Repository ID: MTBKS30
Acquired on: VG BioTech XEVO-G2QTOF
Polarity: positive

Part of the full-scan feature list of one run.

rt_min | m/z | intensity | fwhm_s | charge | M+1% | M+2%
13.52 | 153.124 | 1.3e2 | 3 | - | - | -
13.54 | 142.954 | 1.4e2 | 4 | - | - | -
13.54 | 184.986 | 4.2e2 | 8 | - | - | -
13.54 | 184.977 | 1.5e2 | 4 | - | - | -
13.54 | 187.965 | 1.4e2 | 2 | - | - | -
13.55 | 163.942 | 3.7e2 | 10 | - | - | -
13.55 | 136.955 | 3.2e2 | 1 | - | - | -
13.55 | 145.932 | 2.6e2 | 3 | - | - | -
13.55 | 140.995 | 1.5e2 | 6 | - | - | -
13.59 | 97.972 | 3.6e2 | 4 | - | - | -
13.59 | 182.960 | 3.2e2 | 6 | - | - | -
13.59 | 158.004 | 2.1e2 | 5 | - | - | -
13.59 | 146.937 | 3.1e2 | 6 | - | - | -
13.59 | 147.931 | 1.6e2 | 4 | - | - | -
13.59 | 131.972 | 1.4e2 | 6 | - | - | -
13.60 | 154.964 | 2.6e2 | 4 | - | - | -
13.60 | 186.979 | 1.9e2 | 4 | - | - | -
13.60 | 154.989 | 1.5e2 | 3 | - | - | -
13.60 | 171.991 | 1.5e2 | 4 | - | - | -
13.61 | 169.973 | 1.7e2 | 6 | - | - | -
13.61 | 100.931 | 1.5e2 | 4 | - | - | -
13.61 | 139.967 | 2.7e2 | 5 | - | - | -
13.61 | 202.950 | 1.9e2 | 2 | - | - | -
13.61 | 131.928 | 1.4e2 | 7 | - | - | -
13.61 | 147.936 | 1.2e2 | 5 | - | - | -
13.62 | 187.962 | 3.3e2 | 2 | - | - | -
13.62 | 114.970 | 1.8e2 | 6 | - | - | -
13.62 | 142.963 | 3.8e2 | 2 | - | - | -
13.63 | 145.953 | 2.2e2 | 5 | - | - | -
13.63 | 156.962 | 1.7e2 | 2 | - | - | -
13.63 | 184.984 | 3.9e2 | 3 | - | - | -
13.63 | 145.929 | 3.8e2 | 11 | - | - | -
13.63 | 107.950 | 3.6e2 | 9 | - | - | -
13.63 | 141.981 | 1.3e2 | 2 | - | - | -
13.64 | 114.967 | 1.4e2 | 2 | - | - | -
13.64 | 172.977 | 1.4e2 | 6 | - | - | -
13.65 | 146.934 | 3.8e2 | 3 | - | - | -
13.65 | 117.930 | 2.1e2 | 4 | - | - | -
13.66 | 275.893 | 1.6e2 | 2 | - | - | -
13.66 | 169.970 | 1.4e2 | 2 | - | - | -
